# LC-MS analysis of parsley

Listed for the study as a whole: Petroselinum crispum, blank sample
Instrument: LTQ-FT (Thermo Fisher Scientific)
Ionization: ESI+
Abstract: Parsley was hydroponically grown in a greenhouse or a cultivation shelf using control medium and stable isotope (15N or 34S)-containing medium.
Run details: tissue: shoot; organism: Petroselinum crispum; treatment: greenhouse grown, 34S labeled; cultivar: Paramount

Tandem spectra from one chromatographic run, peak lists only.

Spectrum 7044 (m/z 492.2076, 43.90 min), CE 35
173.069 : 3, 181.082 : 24, 205.048 : 11, 222.751 : 3, 244.109 : 8, 249.140 : 2, 258.969 : 21, 277.031 : 100, 289.008 : 2, 294.825 : 6, 307.008 : 10, 309.986 : 2, 313.005 : 5, 324.964 : 13, 327.350 : 3, 329.352 : 3, 331.406 : 27, 360.377 : 9, 373.112 : 3, 406.219 : 3, 432.277 : 3, 438.699 : 4, 446.847 : 5, 448.210 : 4, 450.090 : 3, 456.457 : 3, 474.273 : 21, 483.500 : 7

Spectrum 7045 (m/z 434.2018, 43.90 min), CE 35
144.924 : 2, 151.139 : 2, 213.181 : 4, 214.084 : 3, 217.021 : 2, 271.305 : 2, 283.339 : 2, 304.280 : 3, 309.983 : 2, 314.121 : 15, 337.324 : 6, 338.215 : 11, 352.694 : 3, 362.054 : 2, 368.161 : 32, 372.324 : 3, 373.228 : 3, 375.707 : 4, 380.377 : 8, 392.259 : 5, 398.104 : 18, 399.119 : 3, 402.056 : 4, 406.282 : 4, 407.323 : 4, 416.189 : 100, 417.311 : 2, 420.028 : 4

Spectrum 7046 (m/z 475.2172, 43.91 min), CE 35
147.034 : 11, 177.098 : 6, 190.993 : 12, 209.037 : 25, 221.168 : 8, 223.077 : 30, 227.165 : 60, 236.004 : 4, 253.139 : 8, 263.084 : 4, 265.047 : 6, 283.049 : 5, 295.010 : 10, 308.893 : 6, 313.035 : 6, 346.012 : 74, 385.212 : 8, 395.315 : 33, 413.308 : 16, 417.452 : 4, 421.055 : 6, 429.157 : 100, 430.220 : 73, 431.312 : 4, 439.022 : 17, 447.172 : 8, 457.247 : 75, 458.544 : 4

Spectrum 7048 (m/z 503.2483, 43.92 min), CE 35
147.166 : 6, 173.958 : 6, 191.096 : 6, 216.788 : 17, 292.242 : 7, 295.063 : 6, 311.269 : 7, 312.094 : 16, 321.071 : 8, 323.187 : 21, 324.250 : 100, 325.207 : 60, 342.210 : 32, 367.772 : 6, 371.730 : 12, 385.019 : 6, 389.848 : 6, 422.999 : 17, 427.892 : 11, 438.173 : 17, 442.401 : 12, 465.807 : 9, 469.003 : 6, 476.226 : 6, 486.170 : 59, 487.275 : 17, 494.777 : 10, 495.401 : 8

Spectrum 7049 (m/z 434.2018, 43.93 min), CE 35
217.213 : 3, 254.198 : 3, 271.246 : 2, 272.136 : 8, 296.128 : 3, 299.311 : 6, 309.301 : 4, 313.032 : 13, 314.187 : 27, 328.724 : 4, 338.257 : 11, 341.199 : 2, 343.291 : 3, 344.065 : 3, 345.820 : 8, 348.167 : 3, 367.165 : 4, 368.129 : 16, 380.263 : 9, 390.388 : 4, 398.108 : 13, 400.223 : 2, 401.396 : 2, 403.990 : 7, 407.423 : 4, 416.156 : 100, 418.924 : 2, 420.078 : 5

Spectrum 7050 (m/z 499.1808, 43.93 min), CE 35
215.153 : 3, 259.187 : 4, 299.226 : 2, 303.214 : 2, 334.848 : 3, 337.080 : 3, 347.138 : 2, 352.363 : 2, 367.148 : 2, 376.236 : 3, 408.176 : 2, 425.360 : 2, 435.273 : 5, 437.314 : 2, 439.070 : 3, 440.158 : 3, 441.211 : 3, 445.168 : 2, 450.502 : 5, 453.309 : 24, 455.236 : 21, 463.215 : 10, 467.212 : 2, 471.354 : 6, 472.230 : 2, 477.486 : 3, 481.327 : 100, 482.285 : 4

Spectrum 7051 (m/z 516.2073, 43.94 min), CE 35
154.949 : 1, 164.098 : 2, 172.950 : 5, 181.051 : 3, 233.090 : 2, 241.026 : 6, 266.968 : 1, 280.959 : 4, 299.107 : 12, 309.288 : 3, 317.041 : 9, 334.395 : 6, 335.080 : 26, 336.770 : 3, 346.856 : 1, 369.118 : 38, 387.015 : 58, 425.836 : 1, 441.154 : 8, 457.195 : 1, 463.080 : 2, 471.307 : 2, 472.341 : 3, 480.486 : 6, 481.187 : 29, 488.388 : 1, 498.030 : 26, 498.794 : 100

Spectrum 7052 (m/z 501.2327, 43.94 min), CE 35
174.979 : 5, 201.258 : 9, 231.221 : 6, 235.216 : 6, 253.266 : 19, 262.050 : 5, 271.176 : 27, 314.911 : 5, 320.392 : 5, 321.218 : 11, 339.271 : 17, 348.254 : 6, 359.257 : 12, 369.350 : 11, 385.326 : 9, 397.434 : 6, 401.348 : 9, 411.242 : 5, 413.279 : 8, 415.149 : 31, 441.314 : 24, 443.263 : 28, 455.382 : 10, 457.326 : 100, 458.372 : 7, 465.307 : 22, 470.895 : 6, 483.087 : 90

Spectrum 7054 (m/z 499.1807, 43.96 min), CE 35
172.998 : 4, 175.038 : 2, 213.960 : 2, 215.269 : 3, 223.093 : 2, 243.781 : 2, 276.309 : 3, 286.274 : 3, 288.319 : 2, 332.163 : 3, 335.147 : 2, 337.366 : 4, 342.088 : 4, 359.406 : 2, 403.370 : 2, 411.116 : 6, 433.165 : 3, 435.382 : 5, 437.296 : 4, 441.314 : 6, 452.419 : 7, 453.364 : 20, 454.540 : 4, 455.407 : 12, 463.281 : 23, 480.138 : 8, 481.283 : 100, 482.177 : 8

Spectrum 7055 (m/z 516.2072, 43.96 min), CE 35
172.868 : 3, 181.056 : 3, 232.923 : 1, 240.994 : 5, 252.948 : 1, 281.178 : 3, 299.104 : 14, 309.173 : 4, 317.079 : 10, 333.971 : 5, 334.931 : 35, 369.183 : 40, 387.215 : 37, 441.176 : 10, 444.958 : 2, 452.022 : 1, 457.341 : 1, 471.332 : 1, 472.216 : 2, 481.010 : 36, 498.077 : 22, 498.791 : 100

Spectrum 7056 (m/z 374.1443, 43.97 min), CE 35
126.938 : 29, 129.117 : 2, 132.946 : 2, 144.959 : 2, 157.164 : 3, 168.939 : 2, 170.997 : 5, 173.106 : 2, 175.050 : 2, 188.925 : 5, 194.921 : 13, 198.986 : 11, 212.182 : 2, 213.015 : 4, 216.970 : 19, 230.905 : 23, 235.141 : 9, 245.078 : 2, 248.222 : 10, 249.072 : 14, 266.176 : 11, 286.733 : 2, 302.347 : 2, 303.165 : 14, 321.086 : 41, 338.181 : 19, 338.997 : 100, 356.346 : 3

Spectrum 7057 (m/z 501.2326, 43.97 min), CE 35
227.164 : 5, 228.155 : 4, 265.032 : 4, 295.199 : 8, 306.323 : 4, 316.361 : 6, 321.044 : 6, 339.296 : 31, 344.279 : 7, 347.158 : 4, 369.102 : 9, 397.350 : 5, 401.432 : 12, 403.202 : 16, 413.388 : 8, 415.482 : 5, 430.190 : 4, 438.947 : 5, 441.426 : 4, 443.093 : 17, 447.135 : 4, 457.258 : 100, 458.550 : 9, 465.498 : 7, 468.976 : 7, 471.375 : 6, 483.299 : 82, 484.257 : 12

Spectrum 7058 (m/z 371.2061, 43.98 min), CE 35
133.064 : 10, 134.091 : 8, 137.017 : 9, 170.877 : 4, 191.201 : 10, 192.175 : 9, 199.040 : 6, 204.167 : 5, 210.172 : 44, 270.059 : 4, 285.953 : 4, 294.833 : 10, 300.191 : 17, 301.179 : 16, 308.902 : 7, 310.359 : 24, 314.281 : 7, 326.330 : 11, 327.177 : 21, 328.063 : 9, 329.409 : 13, 337.039 : 9, 337.999 : 4, 344.143 : 16, 352.958 : 5, 354.251 : 100, 355.158 : 50, 357.364 : 5

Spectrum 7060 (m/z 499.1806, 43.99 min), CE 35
196.943 : 4, 223.170 : 6, 251.257 : 3, 284.943 : 3, 299.013 : 5, 317.036 : 7, 331.316 : 4, 334.904 : 12, 352.109 : 3, 354.401 : 3, 367.002 : 3, 385.191 : 4, 418.256 : 3, 420.973 : 3, 423.139 : 5, 427.415 : 3, 428.513 : 3, 440.064 : 4, 441.326 : 5, 451.053 : 3, 453.248 : 19, 455.257 : 28, 463.122 : 15, 471.546 : 8, 480.163 : 6, 481.211 : 100, 482.275 : 8, 490.019 : 3

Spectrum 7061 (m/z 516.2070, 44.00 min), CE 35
163.926 : 1, 173.023 : 3, 181.056 : 3, 232.787 : 1, 241.120 : 2, 253.114 : 2, 281.084 : 3, 299.176 : 13, 309.210 : 4, 316.351 : 1, 317.022 : 12, 334.410 : 6, 335.047 : 29, 369.085 : 25, 387.073 : 35, 441.170 : 7, 444.844 : 1, 470.968 : 2, 472.193 : 1, 480.559 : 7, 481.179 : 31, 497.339 : 2, 498.174 : 29, 498.908 : 100

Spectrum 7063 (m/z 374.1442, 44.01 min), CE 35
126.926 : 29, 129.026 : 1, 144.915 : 3, 157.098 : 2, 168.903 : 1, 171.041 : 6, 175.133 : 4, 187.013 : 2, 188.983 : 6, 194.833 : 11, 199.064 : 7, 212.035 : 2, 212.750 : 3, 217.136 : 18, 231.043 : 19, 234.223 : 2, 234.876 : 10, 247.939 : 11, 248.933 : 14, 266.104 : 10, 301.847 : 1, 303.030 : 11, 315.276 : 2, 320.071 : 4, 320.945 : 49, 338.137 : 9, 338.973 : 100, 356.356 : 3

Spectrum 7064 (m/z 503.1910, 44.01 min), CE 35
161.040 : 7, 173.147 : 3, 175.140 : 8, 178.985 : 3, 187.132 : 4, 190.894 : 2, 208.876 : 1, 217.164 : 4, 278.943 : 1, 291.248 : 6, 295.217 : 2, 305.005 : 1, 311.098 : 35, 321.199 : 1, 323.211 : 100, 330.300 : 1, 337.062 : 2, 340.928 : 19, 371.026 : 3, 421.430 : 1, 459.183 : 3, 467.152 : 2, 484.414 : 2, 485.083 : 21, 494.207 : 2

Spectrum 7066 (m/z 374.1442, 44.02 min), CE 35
108.963 : 1, 127.000 : 32, 128.990 : 2, 144.953 : 3, 157.047 : 3, 169.143 : 1, 171.046 : 8, 172.971 : 1, 175.042 : 4, 187.091 : 1, 189.023 : 6, 194.894 : 9, 199.091 : 13, 212.084 : 1, 212.996 : 2, 216.989 : 23, 230.827 : 26, 235.048 : 8, 248.251 : 11, 249.049 : 18, 266.055 : 9, 303.095 : 17, 320.273 : 10, 320.959 : 53, 338.243 : 15, 338.944 : 100, 355.270 : 1, 356.207 : 1

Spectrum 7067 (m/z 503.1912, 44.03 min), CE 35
146.897 : 2, 161.010 : 6, 173.124 : 3, 174.997 : 5, 178.981 : 2, 187.182 : 2, 191.139 : 4, 199.019 : 2, 209.067 : 1, 215.875 : 1, 217.148 : 5, 233.241 : 1, 247.144 : 1, 279.033 : 1, 291.100 : 13, 295.231 : 2, 305.181 : 3, 309.271 : 2, 311.203 : 39, 323.195 : 100, 341.113 : 24, 370.970 : 2, 414.325 : 1, 459.228 : 3, 467.257 : 1, 473.252 : 2, 485.023 : 20

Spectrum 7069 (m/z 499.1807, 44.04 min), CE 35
165.030 : 3, 172.972 : 4, 234.109 : 3, 281.900 : 5, 283.139 : 5, 292.330 : 3, 299.153 : 6, 300.078 : 4, 322.258 : 5, 323.353 : 4, 331.171 : 5, 335.342 : 7, 350.416 : 9, 360.067 : 4, 398.199 : 3, 425.336 : 5, 428.243 : 3, 438.219 : 3, 451.904 : 5, 454.297 : 5, 455.286 : 10, 456.300 : 11, 457.276 : 8, 464.286 : 6, 468.178 : 7, 482.237 : 100, 483.358 : 9, 491.031 : 9

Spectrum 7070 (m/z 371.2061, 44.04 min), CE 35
132.967 : 34, 134.071 : 19, 152.926 : 13, 163.999 : 8, 189.162 : 15, 191.208 : 38, 192.087 : 22, 210.070 : 71, 220.970 : 12, 246.306 : 7, 270.822 : 14, 286.292 : 13, 300.223 : 7, 312.362 : 33, 313.254 : 22, 322.072 : 9, 326.313 : 21, 327.397 : 21, 329.066 : 17, 330.135 : 7, 340.088 : 36, 348.287 : 30, 350.236 : 24, 354.241 : 100, 355.129 : 21, 357.181 : 23, 357.909 : 34, 358.690 : 11

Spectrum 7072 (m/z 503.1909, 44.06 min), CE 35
147.109 : 1, 161.029 : 7, 175.011 : 6, 179.107 : 2, 185.147 : 1, 187.058 : 2, 191.021 : 2, 199.151 : 1, 217.091 : 6, 263.139 : 1, 279.100 : 2, 287.201 : 1, 291.165 : 11, 295.153 : 2, 311.158 : 38, 321.273 : 2, 323.107 : 100, 325.180 : 1, 341.048 : 20, 371.004 : 1, 441.419 : 1, 455.196 : 1, 459.198 : 4, 467.174 : 2, 485.124 : 16

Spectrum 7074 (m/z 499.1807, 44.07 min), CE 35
210.109 : 2, 215.228 : 2, 282.277 : 3, 300.237 : 8, 302.099 : 2, 318.195 : 4, 333.238 : 4, 338.181 : 5, 351.940 : 4, 392.195 : 2, 399.361 : 2, 408.198 : 3, 414.280 : 4, 426.445 : 4, 436.287 : 7, 455.209 : 3, 456.258 : 10, 457.402 : 3, 465.287 : 4, 468.237 : 3, 471.146 : 3, 472.442 : 5, 473.334 : 5, 480.343 : 2, 481.205 : 3, 482.267 : 100, 483.156 : 14, 485.158 : 3

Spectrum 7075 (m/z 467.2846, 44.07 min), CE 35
201.216 : 3, 215.253 : 1, 233.289 : 1, 251.166 : 3, 269.204 : 19, 287.277 : 15, 305.146 : 100, 449.235 : 11, 458.723 : 1

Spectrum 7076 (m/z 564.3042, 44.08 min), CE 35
191.044 : 3, 203.127 : 2, 204.914 : 2, 235.009 : 4, 247.082 : 1, 249.015 : 5, 279.137 : 3, 293.091 : 4, 323.024 : 2, 335.088 : 3, 336.938 : 4, 378.920 : 3, 381.196 : 1, 423.081 : 2, 424.943 : 1, 466.911 : 1, 468.945 : 3, 483.014 : 4, 510.333 : 12, 510.965 : 100, 527.795 : 1, 528.776 : 5, 546.235 : 4, 547.193 : 1

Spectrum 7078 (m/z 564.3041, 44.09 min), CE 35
191.067 : 3, 203.035 : 1, 205.003 : 1, 235.042 : 4, 246.875 : 1, 249.034 : 4, 279.083 : 3, 293.007 : 4, 322.977 : 2, 335.130 : 2, 337.067 : 3, 379.058 : 2, 381.062 : 2, 423.023 : 2, 466.818 : 1, 468.996 : 3, 482.994 : 4, 510.945 : 100, 528.152 : 2, 529.007 : 3, 546.168 : 4

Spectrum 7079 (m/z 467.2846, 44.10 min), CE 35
233.235 : 1, 251.185 : 4, 269.177 : 23, 287.086 : 19, 305.164 : 100, 423.231 : 1, 449.203 : 8

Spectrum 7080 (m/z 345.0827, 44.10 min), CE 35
241.070 : 100

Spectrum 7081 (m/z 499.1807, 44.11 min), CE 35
282.148 : 5, 300.151 : 14, 311.971 : 4, 327.194 : 3, 335.002 : 3, 336.148 : 10, 337.110 : 4, 377.120 : 3, 391.312 : 4, 412.250 : 4, 427.053 : 5, 433.488 : 5, 436.035 : 6, 438.493 : 5, 441.124 : 6, 446.093 : 5, 452.310 : 11, 454.303 : 4, 456.271 : 9, 457.150 : 6, 464.149 : 16, 465.142 : 5, 469.350 : 4, 470.302 : 4, 472.716 : 4, 482.269 : 100, 483.372 : 15, 484.352 : 6

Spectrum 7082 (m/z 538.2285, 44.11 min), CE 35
186.921 : 1, 251.087 : 1, 271.773 : 1, 279.232 : 2, 290.219 : 3, 311.060 : 41, 323.251 : 19, 327.919 : 3, 328.776 : 14, 340.234 : 6, 340.969 : 18, 348.105 : 1, 357.330 : 2, 358.929 : 1, 375.248 : 1, 376.243 : 1, 401.495 : 2, 423.344 : 1, 471.526 : 1, 484.460 : 1, 494.045 : 2, 502.056 : 17, 502.956 : 100, 510.355 : 1, 520.204 : 4, 521.184 : 1, 529.260 : 2

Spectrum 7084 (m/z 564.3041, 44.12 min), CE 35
191.049 : 3, 202.943 : 2, 205.008 : 2, 235.013 : 5, 249.090 : 4, 279.069 : 3, 293.023 : 4, 322.897 : 3, 335.166 : 1, 336.954 : 4, 379.136 : 3, 381.084 : 2, 466.975 : 1, 468.939 : 4, 483.041 : 4, 510.967 : 100, 528.794 : 5, 546.231 : 4

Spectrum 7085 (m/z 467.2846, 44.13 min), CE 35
233.158 : 1, 251.215 : 4, 269.203 : 19, 287.052 : 16, 305.091 : 100, 449.336 : 5

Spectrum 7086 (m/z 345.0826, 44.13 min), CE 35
241.067 : 100

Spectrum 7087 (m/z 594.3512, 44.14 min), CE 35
190.959 : 8, 235.068 : 6, 278.878 : 7, 323.068 : 3, 367.047 : 4, 411.008 : 1, 499.095 : 8, 513.045 : 1, 541.114 : 100, 576.093 : 2

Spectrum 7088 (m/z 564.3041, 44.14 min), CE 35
191.038 : 3, 202.963 : 2, 234.929 : 4, 249.012 : 4, 271.022 : 2, 278.947 : 2, 293.021 : 4, 323.054 : 2, 335.008 : 1, 337.065 : 3, 378.997 : 2, 380.338 : 1, 381.198 : 1, 425.101 : 1, 433.004 : 1, 466.958 : 1, 468.891 : 5, 483.105 : 3, 510.383 : 12, 511.067 : 100, 512.062 : 25, 528.104 : 4, 528.945 : 6, 529.991 : 2, 546.365 : 5, 547.319 : 2

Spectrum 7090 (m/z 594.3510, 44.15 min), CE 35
191.048 : 7, 234.957 : 7, 278.938 : 7, 322.975 : 5, 367.046 : 4, 410.924 : 1, 430.117 : 1, 498.971 : 9, 512.307 : 1, 541.069 : 100, 576.244 : 2

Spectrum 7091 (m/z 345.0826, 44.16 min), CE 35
241.086 : 100

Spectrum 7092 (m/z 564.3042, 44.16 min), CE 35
191.014 : 2, 235.016 : 3, 248.933 : 3, 279.086 : 2, 293.084 : 3, 323.124 : 2, 336.866 : 3, 378.945 : 2, 422.898 : 1, 468.880 : 3, 483.022 : 3, 510.923 : 100, 512.086 : 7, 528.007 : 1, 528.829 : 8, 546.247 : 3

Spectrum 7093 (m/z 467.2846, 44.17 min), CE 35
216.156 : 2, 221.972 : 4, 252.250 : 4, 269.187 : 7, 270.218 : 18, 287.243 : 9, 288.209 : 17, 305.082 : 39, 306.145 : 100, 422.269 : 1, 432.388 : 1, 450.298 : 8, 458.866 : 2

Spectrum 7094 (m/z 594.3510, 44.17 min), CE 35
191.006 : 6, 192.084 : 3, 234.783 : 5, 235.917 : 4, 253.924 : 1, 271.184 : 3, 279.097 : 3, 279.906 : 3, 323.061 : 2, 324.037 : 4, 367.141 : 2, 367.942 : 1, 410.127 : 1, 431.242 : 2, 452.177 : 1, 456.085 : 1, 480.271 : 3, 497.932 : 1, 499.278 : 2, 500.077 : 7, 535.261 : 1, 541.476 : 21, 542.198 : 100, 577.299 : 11

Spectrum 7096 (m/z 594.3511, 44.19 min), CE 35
191.066 : 7, 235.035 : 6, 279.027 : 6, 322.989 : 5, 367.093 : 4, 410.880 : 1, 498.469 : 1, 499.112 : 8, 541.053 : 100

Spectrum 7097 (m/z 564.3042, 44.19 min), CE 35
191.019 : 2, 202.996 : 1, 205.037 : 1, 234.955 : 4, 249.003 : 3, 271.124 : 1, 278.997 : 3, 293.032 : 3, 322.928 : 3, 335.063 : 1, 337.161 : 2, 378.988 : 3, 380.969 : 1, 422.934 : 1, 466.903 : 1, 468.986 : 3, 483.004 : 3, 510.422 : 13, 511.035 : 100, 512.099 : 22, 527.693 : 1, 528.793 : 10, 530.104 : 1, 546.232 : 5, 547.246 : 2

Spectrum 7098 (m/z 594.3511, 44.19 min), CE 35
190.992 : 6, 192.070 : 2, 235.274 : 4, 236.146 : 3, 278.940 : 3, 280.008 : 4, 322.788 : 2, 324.049 : 3, 367.088 : 2, 368.041 : 3, 499.195 : 2, 500.110 : 7, 541.475 : 16, 542.175 : 100, 577.297 : 3

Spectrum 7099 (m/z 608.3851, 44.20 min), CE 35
265.037 : 1, 295.135 : 1, 309.099 : 1, 339.188 : 2, 383.192 : 2, 427.159 : 2, 473.276 : 1, 498.946 : 1, 516.586 : 1, 517.239 : 23, 541.068 : 1, 573.245 : 1, 591.131 : 100

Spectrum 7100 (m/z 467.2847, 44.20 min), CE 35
222.059 : 5, 252.263 : 4, 269.139 : 12, 270.179 : 24, 287.194 : 7, 288.164 : 23, 305.109 : 45, 306.153 : 100, 315.155 : 1, 339.085 : 1, 387.237 : 1, 414.655 : 1, 422.142 : 4, 423.811 : 1, 436.353 : 2, 440.238 : 1, 450.231 : 11, 451.292 : 2

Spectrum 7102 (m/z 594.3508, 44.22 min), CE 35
190.848 : 5, 191.949 : 3, 235.158 : 3, 236.039 : 3, 279.051 : 3, 280.060 : 2, 323.049 : 3, 324.040 : 3, 367.286 : 2, 368.233 : 3, 498.857 : 2, 500.185 : 6, 541.442 : 21, 542.168 : 100

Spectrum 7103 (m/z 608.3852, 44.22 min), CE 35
234.889 : 1, 278.952 : 1, 295.220 : 1, 309.223 : 1, 322.990 : 1, 339.089 : 2, 353.140 : 1, 383.176 : 2, 427.272 : 1, 473.225 : 2, 498.846 : 1, 517.121 : 22, 555.074 : 2, 591.171 : 100

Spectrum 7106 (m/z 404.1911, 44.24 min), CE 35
194.101 : 12, 218.946 : 22, 228.141 : 10, 264.033 : 13, 270.949 : 16, 284.253 : 23, 288.052 : 8, 301.326 : 12, 311.050 : 12, 314.349 : 10, 317.362 : 8, 328.374 : 17, 330.314 : 47, 341.927 : 10, 352.887 : 31, 359.170 : 29, 359.979 : 10, 361.271 : 30, 362.360 : 6, 368.382 : 10, 369.051 : 91, 376.094 : 40, 377.203 : 19, 386.165 : 100, 386.868 : 17, 389.300 : 13

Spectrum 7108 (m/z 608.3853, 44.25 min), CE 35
295.123 : 1, 339.228 : 2, 383.231 : 2, 427.196 : 2, 471.226 : 1, 473.235 : 2, 517.173 : 21, 555.166 : 1, 573.149 : 2, 591.119 : 100

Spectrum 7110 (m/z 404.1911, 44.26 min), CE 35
124.048 : 11, 204.904 : 12, 206.770 : 12, 224.269 : 21, 233.244 : 16, 241.027 : 44, 245.093 : 22, 256.314 : 22, 271.207 : 29, 311.251 : 36, 312.857 : 13, 317.175 : 24, 318.329 : 14, 323.146 : 23, 341.372 : 20, 343.307 : 15, 345.277 : 39, 347.223 : 13, 358.207 : 16, 360.166 : 50, 361.187 : 10, 362.302 : 12, 368.351 : 23, 377.268 : 39, 386.295 : 100, 389.215 : 14, 390.363 : 10, 395.848 : 65

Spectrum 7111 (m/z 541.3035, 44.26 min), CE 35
189.021 : 7, 190.939 : 74, 234.850 : 31, 271.210 : 6, 275.149 : 5, 278.975 : 17, 292.918 : 6, 317.164 : 7, 322.934 : 15, 361.238 : 6, 379.328 : 7, 393.142 : 6, 395.112 : 5, 441.300 : 6, 451.463 : 13, 462.938 : 5, 476.545 : 7, 479.404 : 6, 496.731 : 9, 497.435 : 39, 499.168 : 19, 505.389 : 14, 509.142 : 9, 512.518 : 6, 513.292 : 5, 523.308 : 100, 524.450 : 14, 532.115 : 10
